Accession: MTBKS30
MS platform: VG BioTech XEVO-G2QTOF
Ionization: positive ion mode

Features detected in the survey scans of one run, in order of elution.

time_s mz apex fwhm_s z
57 279.047 3.3e2 1 -
57 361.937 2.7e2 1 -
57 140.107 5.7e2 2 -
57 307.083 5.3e2 3 -
57 175.107 4.7e2 2 -
57 163.059 3.6e2 3 -
57 229.948 3.3e2 1 -
57 424.144 5.3e2 1 -
57 409.147 3.8e2 2 -
57 208.060 3.6e2 1 -
57 204.088 3.2e2 2 -
57 397.042 3.0e2 2 -
57 659.147 2.8e2 1 -
57 664.105 5.9e2 1 1
57 524.180 5.4e2 1 -
57 113.024 4.1e2 3 -
57 664.134 4.0e2 1 -
57 346.138 3.7e2 1 -
57 231.097 3.5e2 1 -
57 99.044 3.1e2 2 -
57 167.081 3.0e2 2 -
57 396.035 6.6e2 1 -
57 527.211 6.5e2 1 1
57 578.104 5.0e2 2 -
57 175.023 3.3e2 1 -
57 659.125 3.1e2 2 -
58 497.077 6.1e2 1 -
58 85.046 4.4e2 1 -
58 280.105 3.5e2 1 -
58 757.112 3.3e2 1 -
58 124.040 3.2e2 2 -
58 576.090 4.2e2 1 -
58 178.048 3.5e2 1 -
58 496.071 3.3e2 1 -
58 229.951 2.9e2 2 -
58 205.117 2.9e2 1 -
58 178.042 3.8e2 1 -
58 114.054 3.7e2 2 -
58 115.041 3.4e2 2 -
58 577.104 3.2e2 2 -
58 758.113 3.1e2 1 -
58 437.175 3.0e2 1 -
58 275.994 6.0e2 2 -
58 228.087 2.9e2 1 -
58 576.106 2.7e2 1 -
58 444.179 4.5e2 1 -
58 325.106 3.9e2 0 -
58 172.059 3.8e2 1 -
58 219.097 5.2e2 1 -
58 495.073 4.8e2 1 -
58 269.185 4.6e2 2 -
58 346.128 3.6e2 0 -
58 348.146 3.5e2 2 -
58 150.076 3.3e2 2 -
58 613.174 3.1e2 2 -
58 144.102 5.8e2 1 -
58 180.051 4.7e2 2 -
58 490.164 3.1e2 1 -
58 527.205 3.1e2 1 -
58 175.024 2.8e2 1 -
58 290.080 2.8e2 2 -
58 263.015 6.9e2 5 -
58 525.183 5.2e2 1 -
58 160.094 3.1e2 3 -
58 659.136 3.0e2 1 -
58 426.164 2.9e2 2 -
59 160.111 5.6e2 1 -
59 203.051 3.5e2 1 -
59 214.995 2.7e2 1 -
59 231.099 4.1e2 1 -
59 571.193 4.4e2 1 -
59 351.067 2.9e2 1 -
59 442.960 4.0e2 1 -
59 140.106 3.7e2 2 -
59 605.021 2.7e2 0 -
59 160.098 3.5e2 2 -
59 144.100 4.0e2 2 -
59 497.078 3.7e2 1 -
59 159.079 3.4e2 2 -
59 311.090 3.0e2 2 -
59 147.075 7.0e2 2 -
60 230.992 3.5e2 2 -
60 578.111 3.2e2 2 -
60 284.208 3.1e2 1 -
60 332.563 2.8e2 1 -
60 119.091 2.7e2 1 -
60 228.125 5.6e2 1 -
60 261.040 3.8e2 1 -
60 277.031 2.9e2 1 -
60 123.056 2.9e2 1 -
60 277.938 2.8e2 1 -
60 301.050 4.3e2 3 -
60 172.059 3.9e2 2 -
60 216.970 3.6e2 2 -
60 347.049 3.2e2 2 -
60 275.989 3.8e2 1 -
60 523.191 2.7e2 1 -
60 247.098 3.3e2 0 -
60 261.036 3.3e2 1 -
60 343.113 3.1e2 1 -
60 304.149 3.0e2 1 -
61 174.074 4.4e2 1 -
61 131.035 3.4e2 1 -
61 405.018 4.7e2 1 -
61 263.098 2.7e2 1 -
61 202.953 4.4e2 1 -
61 233.980 3.6e2 2 -
61 409.141 2.7e2 1 -
61 247.103 3.7e2 1 -
61 129.107 2.8e2 1 -
61 605.029 3.4e2 1 -
61 144.102 3.4e2 1 -
62 346.053 4.1e2 1 -
62 245.081 3.3e2 1 -
62 159.074 4.3e2 2 -
62 175.022 3.5e2 0 -
62 230.990 4.7e2 1 -
62 245.084 2.8e2 1 -
63 396.031 3.4e2 1 1
63 175.025 2.9e2 1 -
63 157.016 2.8e2 4 -
63 405.005 4.5e2 3 1
63 275.994 3.3e2 5 -
63 230.985 3.1e2 1 -
63 134.047 2.9e2 2 -
63 303.061 3.0e2 2 -
63 382.087 2.9e2 2 -
65 128.951 3.7e2 3 -
65 157.012 3.3e2 4 -
65 277.971 3.1e2 2 -
65 310.094 4.7e2 3 -
65 189.038 3.0e2 1 -
65 363.973 2.9e2 1 -
65 128.949 4.4e2 1 -
65 172.061 3.7e2 5 -
65 277.933 5.0e2 1 -
65 310.083 4.0e2 1 -
66 277.938 5.4e2 3 -
66 322.966 2.8e2 1 -
66 405.013 4.0e2 3 -
66 248.968 3.0e2 1 -
66 251.069 2.8e2 1 -
66 230.992 3.9e2 1 -
66 98.987 3.8e2 1 -
66 114.970 2.7e2 1 -
66 150.077 2.9e2 2 -
67 277.970 5.3e2 1 -
67 102.056 4.3e2 1 -
67 405.003 3.0e2 2 -
67 264.110 6.1e2 3 -
67 263.019 3.8e2 1 -
67 277.973 6.0e2 1 -
68 363.972 3.3e2 2 -
68 150.057 3.2e2 3 -
68 131.033 4.1e2 4 -
68 251.069 3.5e2 2 -
68 263.015 2.8e2 1 -
68 264.106 4.6e2 1 -
68 277.930 3.8e2 1 -
68 262.092 6.4e2 3 -
68 233.061 4.2e2 1 -
68 244.084 7.1e2 2 -
68 162.022 4.0e2 2 -
68 381.079 3.3e2 1 -
69 310.085 6.0e2 1 -
69 172.062 3.3e2 1 -
69 363.975 3.2e2 1 -
69 230.991 4.8e2 2 -
69 113.024 3.0e2 2 -
69 113.963 4.6e2 11 -
69 302.069 3.8e2 1 -
69 300.048 3.4e2 3 -
69 310.091 5.8e2 1 -
69 157.014 4.0e2 2 -
69 150.059 3.7e2 2 -
69 116.071 4.4e2 2 -
69 230.987 3.5e2 1 -
69 405.985 3.2e2 1 -
70 133.032 3.2e2 2 -
70 244.081 6.9e2 2 -
70 143.129 3.2e2 1 -
70 251.071 2.7e2 2 -
70 175.024 6.2e2 5 -
70 405.989 4.0e2 2 -
70 128.950 4.7e2 3 -
70 302.068 4.0e2 1 -
70 263.018 2.7e2 1 -
70 233.057 3.4e2 1 -
70 131.034 5.3e2 2 -
71 174.080 4.3e2 1 -
71 246.098 5.6e2 3 -
71 157.016 3.4e2 1 -
71 302.063 4.3e2 1 -
72 381.185 3.5e2 3 -
72 139.002 3.3e2 2 -
72 72.081 6.1e2 4 -
72 174.076 6.1e2 3 -
72 264.108 4.5e2 3 -
72 230.987 3.4e2 1 -
72 128.951 4.9e2 3 -
73 244.085 4.9e2 1 -
73 157.013 4.2e2 2 -
73 139.000 3.8e2 2 -
73 98.982 3.4e2 1 -
73 302.059 2.8e2 1 -
73 309.099 5.8e2 1 -
73 177.042 3.4e2 1 -
74 172.062 2.9e2 1 -
74 84.045 3.5e2 1 -
74 144.102 4.3e2 1 -
74 302.066 3.5e2 2 -
74 144.100 5.7e2 3 -
74 230.992 2.8e2 3 -
75 130.965 4.7e2 5 -
75 116.070 3.5e2 4 -
75 300.052 2.8e2 1 -
75 111.008 3.3e2 1 -
75 219.097 3.2e2 2 -
75 144.102 6.6e2 1 -
75 139.002 6.0e2 3 -
75 263.958 4.0e2 1 -
75 264.108 2.8e2 2 -
76 157.014 4.3e2 3 -
76 113.963 3.4e2 1 -
76 128.953 3.6e2 1 -
76 130.084 3.0e2 2 -
77 128.950 4.1e2 3 -
77 310.086 3.6e2 1 -
77 202.949 6.2e2 2 -
77 348.074 3.4e2 1 -
77 323.975 2.9e2 0 -
77 233.056 5.2e2 1 -
78 246.097 4.0e2 1 -
78 269.187 3.6e2 2 -
78 269.185 4.3e2 1 -
78 302.061 4.4e2 2 -
78 263.101 2.7e2 1 -
78 348.070 4.7e2 2 1
78 233.983 3.5e2 1 -
78 525.190 2.7e2 1 -
78 202.953 4.6e2 1 -
78 84.044 3.8e2 2 -
79 160.093 4.1e2 1 -
79 405.000 3.3e2 1 -
79 305.967 3.6e2 2 -
79 180.053 2.8e2 1 -
79 143.088 3.7e2 2 -
79 160.096 3.2e2 3 -
79 148.060 5.4e2 6 -
79 346.049 3.5e2 1 -
79 495.066 3.1e2 1 -
80 576.100 4.2e2 1 1
80 578.110 3.4e2 1 -
80 443.154 3.2e2 2 -
80 315.005 3.0e2 3 1
80 495.058 3.5e2 1 -
80 524.178 6.2e2 2 -
80 251.066 4.0e2 1 -
80 323.976 4.5e2 5 -
81 576.088 6.0e2 2 1
81 495.065 4.2e2 2 -
81 496.074 4.8e2 1 -
81 227.070 2.7e2 1 -
81 524.169 3.0e2 1 -
81 525.186 3.7e2 2 -
81 340.081 3.3e2 1 -
81 525.196 3.0e2 1 -
81 443.162 4.2e2 1 -
82 300.054 7.2e2 1 -
82 311.092 3.3e2 1 -
82 291.064 2.8e2 2 -
82 202.950 3.6e2 4 -
82 139.005 2.9e2 1 -
82 245.060 3.8e2 1 -
82 305.968 4.8e2 2 -
82 233.983 4.6e2 1 -
82 309.168 2.7e2 2 -
83 578.104 4.7e2 4 -
83 231.098 3.5e2 1 -
83 290.078 3.3e2 3 -
83 340.078 3.0e2 1 -
83 234.063 3.2e2 0 -
83 347.146 4.0e2 1 -
83 76.021 3.0e2 2 -
83 263.093 2.9e2 1 -
83 147.075 2.7e2 1 -
83 181.046 3.5e2 3 -
84 180.051 5.0e2 3 -
84 116.072 2.8e2 2 -
84 300.044 3.0e2 1 -
84 128.950 3.1e2 1 -
84 100.037 2.9e2 2 -
84 624.106 3.2e2 2 1
84 245.060 3.3e2 1 -
84 291.062 3.3e2 3 1
84 311.096 2.9e2 2 -
84 180.048 4.1e2 1 -
84 497.082 2.9e2 2 -
85 158.962 3.9e2 2 -
85 318.024 3.1e2 1 -
85 497.078 3.9e2 1 -
85 317.019 3.9e2 2 -
85 158.958 3.7e2 1 -
85 304.061 2.8e2 2 -
85 414.045 2.8e2 1 -
85 181.043 2.8e2 1 -
85 180.051 3.7e2 1 -
85 157.014 3.0e2 3 -
86 148.059 4.1e2 3 -
86 202.952 3.2e2 1 -
86 345.124 2.8e2 1 -
86 571.186 6.0e2 1 -
86 309.166 3.0e2 2 -
86 497.097 3.0e2 1 -
86 444.164 3.1e2 1 -
86 444.171 5.5e2 2 -
86 305.968 3.6e2 2 -
86 581.121 3.0e2 1 -
86 426.007 2.7e2 1 -
86 497.083 5.4e2 2 -
86 262.091 3.7e2 3 -
87 102.055 6.0e2 6 -
87 323.979 4.7e2 2 -
87 580.127 4.2e2 3 -
87 167.080 3.1e2 3 -
87 233.981 6.8e2 6 -
87 304.063 3.9e2 1 -
87 148.065 3.1e2 1 -
87 580.120 4.6e2 1 -
87 265.109 6.2e2 1 -
88 317.022 3.8e2 1 -
88 244.086 3.3e2 1 -
88 202.952 4.7e2 1 -
88 303.066 3.5e2 2 -
88 664.115 2.8e2 2 -
88 265.111 6.4e2 2 -
89 148.057 4.0e2 1 -
89 128.108 2.9e2 1 -
89 233.985 4.7e2 1 -
89 230.990 3.0e2 1 -
90 201.955 3.0e2 3 -
90 263.959 5.1e2 1 1
90 244.080 3.1e2 0 -
90 143.125 3.0e2 1 -
90 393.980 2.7e2 1 -
91 130.968 4.2e2 1 -
91 147.028 3.9e2 2 -
91 291.951 2.7e2 1 -
91 157.013 7.1e2 4 -
91 111.007 5.2e2 3 1
91 335.945 3.9e2 3 -
91 202.952 5.0e2 5 -
91 179.048 3.3e2 2 -
91 263.955 4.2e2 2 -
91 130.053 4.0e2 1 -
91 128.948 3.5e2 2 -
91 143.128 2.8e2 3 -
92 335.937 3.7e2 3 -
92 428.032 3.3e2 1 -
92 148.058 4.3e2 1 -
93 128.107 2.9e2 1 -
93 263.958 3.8e2 2 -
93 157.014 4.6e2 3 -
94 123.055 4.0e2 4 -
94 202.950 5.3e2 3 -
94 428.036 3.6e2 2 -
96 148.060 3.4e2 4 -
96 160.106 6.2e2 1 1
97 160.108 5.9e2 4 1
97 190.072 3.0e2 1 -
97 148.061 3.5e2 1 -
97 182.079 3.4e2 2 -
98 143.125 4.7e2 4 1
99 113.963 3.0e2 1 -
99 128.954 3.7e2 1 -
100 128.950 5.3e2 4 -
101 98.983 4.2e2 1 -
101 129.016 3.7e2 1 -
102 139.003 3.7e2 1 -
102 148.060 3.9e2 3 -
102 165.054 3.3e2 2 -
103 148.064 2.7e2 1 -
103 190.071 4.4e2 3 -
103 202.949 3.8e2 2 -
103 172.059 3.3e2 3 1
105 128.949 3.4e2 1 -
105 148.059 2.9e2 1 -
105 213.978 2.7e2 2 -
105 121.062 3.1e2 1 -
106 170.065 3.3e2 1 -
106 261.941 4.3e2 1 -
106 139.002 3.1e2 1 -
106 307.079 5.2e2 1 -
106 123.043 2.7e2 1 -
106 230.982 3.7e2 2 -
106 221.090 3.3e2 1 -
107 307.091 5.2e2 1 -
107 307.589 3.8e2 1 -
107 116.070 6.1e2 4 -
107 289.972 2.7e2 1 -
